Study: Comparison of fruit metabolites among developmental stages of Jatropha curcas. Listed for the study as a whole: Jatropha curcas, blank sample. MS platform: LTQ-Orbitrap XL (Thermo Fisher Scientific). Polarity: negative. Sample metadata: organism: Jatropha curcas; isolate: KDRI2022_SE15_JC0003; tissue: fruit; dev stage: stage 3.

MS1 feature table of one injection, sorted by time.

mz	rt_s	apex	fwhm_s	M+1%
728.269	1086	9.7e4	11	-
949.186	1086	6.8e4	18	68
950.087	1087	2.3e5	10	-
681.093	1087	2.0e5	9	27
491.176	1087	1.7e5	7	-
671.064	1087	1.6e5	7	-
567.032	1087	1.1e5	14	-
958.062	1087	9.7e4	30	-
984.196	1087	9.3e4	7	-
589.118	1087	8.1e4	22	-
461.165	1089	1.6e5	10	-
357.118	1089	1.1e5	9	-
403.123	1089	9.7e4	9	-
885.243	1089	8.9e4	12	-
793.186	1091	3.6e5	9	106
161.960	1091	1.3e5	16	-
699.216	1091	7.2e4	17	-
732.061	1092	2.7e5	19	79
769.197	1092	2.6e5	12	34
1072.299	1092	1.5e5	10	60
199.061	1092	1.4e5	12	-
958.563	1092	1.1e5	19	-
581.165	1092	1.0e5	12	-
759.167	1092	1.0e5	8	-
943.160	1092	8.1e4	12	58
930.258	1094	3.8e5	12	51
1163.307	1094	3.6e5	12	66
672.319	1094	3.3e5	8	33
801.118	1094	1.9e5	14	36
644.145	1094	1.2e5	12	-
576.540	1094	8.6e4	17	50
553.035	1094	8.2e4	14	-
491.118	1094	7.8e4	12	-
969.082	1094	6.9e4	12	-
562.041	1096	4.1e5	8	44
577.133	1096	4.1e5	8	32
1218.358	1096	3.1e5	8	51
905.225	1096	1.9e5	8	45
1089.217	1096	1.2e5	12	85
650.795	1096	9.7e4	7	98
1451.406	1096	9.4e4	7	77
619.122	1096	9.2e4	10	-
627.170	1096	9.2e4	10	-
1113.124	1098	3.8e5	10	49
617.126	1098	2.3e5	12	-
1010.158	1098	1.8e5	8	84
556.059	1098	1.6e5	10	59
764.166	1098	1.0e5	8	-
199.071	1098	7.2e4	8	-
461.108	1098	7.0e4	10	-
891.196	1099	1.1e5	8	-
1018.244	1099	1.1e5	8	-
593.018	1099	7.0e4	9	-
557.018	1099	7.0e4	14	-
785.196	1101	2.4e5	7	39
656.057	1101	1.9e5	9	-
674.201	1101	1.8e5	9	-
716.569	1101	1.8e5	10	62
1151.569	1101	1.6e5	9	-
472.064	1101	1.4e5	9	-
526.019	1101	1.2e5	9	50
766.285	1101	1.1e5	5	-
907.249	1101	1.0e5	7	61
499.083	1101	1.0e5	7	-
685.015	1101	9.5e4	9	-
293.124	1101	9.0e4	10	-
749.585	1101	7.1e4	9	-
686.014	1101	7.0e4	7	-
716.067	1103	4.9e5	9	23
566.024	1103	2.9e5	9	47
699.082	1103	1.4e5	14	77
1433.143	1103	1.2e5	8	60
814.211	1103	1.1e5	8	61
708.088	1103	1.1e5	17	64
598.033	1103	9.5e4	9	-
324.030	1103	8.7e4	19	-
900.066	1103	8.5e4	8	92
865.196	1104	8.2e5	8	51
774.187	1104	7.1e5	8	42
663.192	1104	3.3e5	8	28
337.083	1104	2.4e5	10	38
755.275	1104	1.8e5	8	-
495.113	1104	1.7e5	8	-
1133.057	1104	1.1e5	12	-
1207.348	1104	9.4e4	12	58
345.061	1104	9.3e4	15	-
1069.115	1104	7.4e4	8	105
511.108	1104	7.3e4	19	-
501.079	1104	7.2e4	19	-
744.079	1106	4.6e5	10	59
1203.295	1106	2.2e5	8	62
787.207	1106	1.6e5	7	-
225.057	1106	1.4e5	14	-
337.079	1106	1.3e5	10	-
337.076	1106	1.3e5	8	-
1119.077	1106	1.2e5	8	46
1489.165	1106	9.4e4	8	100
315.025	1106	7.8e4	17	-
383.098	1106	7.4e4	14	-
877.137	1106	6.8e4	12	117
1013.290	1108	4.1e5	7	59
173.045	1108	4.1e5	12	-
447.150	1108	3.8e5	12	20
739.244	1108	3.1e5	8	-
119.050	1108	2.9e5	12	-
1000.228	1108	2.3e5	7	112
913.128	1108	2.2e5	10	111
400.088	1108	1.8e5	17	21
1082.178	1108	1.6e5	7	110
1325.266	1108	1.6e5	7	79
427.087	1108	1.3e5	10	-
373.069	1108	8.2e4	15	-
163.037	1108	8.1e4	8	-
1046.187	1108	7.5e4	10	-
662.129	1109	6.2e5	8	59
506.142	1109	6.0e5	8	57
557.061	1109	5.1e5	14	31
1167.418	1109	4.2e5	12	51
831.179	1109	3.6e5	7	79
697.173	1109	3.0e5	8	24
844.742	1109	2.1e5	7	-
493.080	1109	1.5e5	10	45
435.059	1109	1.5e5	12	-
337.104	1109	1.3e5	8	-
499.145	1109	1.3e5	14	-
713.147	1109	1.2e5	8	-
337.107	1109	1.1e5	10	-
821.176	1109	9.7e4	7	-
725.264	1109	7.9e4	12	-
704.211	1109	7.6e4	12	-
699.150	1109	7.1e4	7	-
951.486	1111	2.5e5	12	55
1437.776	1111	2.1e5	10	103
461.035	1111	1.0e5	15	-
467.108	1111	7.8e4	14	-
155.035	1111	6.9e4	10	-
998.175	1113	2.3e5	10	49
685.043	1113	1.3e5	19	-
405.079	1113	1.2e5	14	-
823.091	1113	6.8e4	7	-
654.041	1114	3.3e5	10	62
1153.259	1114	3.0e5	10	75
175.061	1114	1.2e5	9	-
694.566	1114	1.0e5	10	60
576.126	1116	1.9e5	9	63
305.077	1116	1.2e5	9	-
835.082	1116	8.2e4	16	-
609.144	1118	3.2e5	10	34
950.088	1118	2.0e5	12	-
655.150	1118	1.1e5	9	-
215.032	1120	4.0e5	38	-
784.093	1120	3.4e5	19	101
404.149	1120	1.4e5	16	-
863.102	1120	1.1e5	9	96
766.080	1120	9.9e4	17	81
217.030	1120	9.5e4	40	-
242.051	1120	9.3e4	21	-
483.030	1120	8.9e4	14	-
497.129	1120	7.2e4	17	-
179.050	1120	6.9e4	51	-
431.118	1120	6.8e4	7	-
629.041	1120	6.8e4	14	-
659.393	1121	5.3e5	38	-
773.082	1121	3.2e5	16	48
442.924	1121	2.7e5	18	-
225.057	1121	1.9e5	23	-
791.093	1121	1.8e5	18	44
384.078	1121	1.8e5	23	20
350.097	1121	1.6e5	46	-
1049.287	1121	1.3e5	38	49
112.986	1121	9.9e4	23	-
510.154	1121	9.9e4	36	-
267.087	1121	8.7e4	7	-
697.210	1123	7.8e5	36	35
349.105	1123	6.9e5	49	-
440.927	1123	4.2e5	40	-
1178.428	1123	3.5e5	36	-
891.197	1123	2.8e5	11	55
827.202	1123	2.1e5	21	45
304.112	1123	1.8e5	36	-
962.496	1123	1.6e5	19	47
1319.648	1123	1.4e5	35	72
865.295	1123	8.8e4	35	35
443.250	1123	8.0e4	7	-
665.062	1123	7.7e4	12	-
411.097	1123	6.9e4	12	-
875.324	1125	8.1e5	46	-
391.124	1125	8.1e5	9	16
732.061	1125	2.5e5	26	72
1448.787	1125	1.7e5	35	87
387.165	1125	1.7e5	16	-
322.122	1125	1.3e5	16	-
1147.691	1125	1.3e5	45	-
492.035	1125	1.2e5	21	-
572.064	1125	1.1e5	29	-
669.048	1125	7.0e4	7	-
679.077	1125	6.7e4	35	-
528.164	1127	7.1e5	46	24
409.186	1127	5.1e5	9	25
399.025	1127	5.0e5	40	16
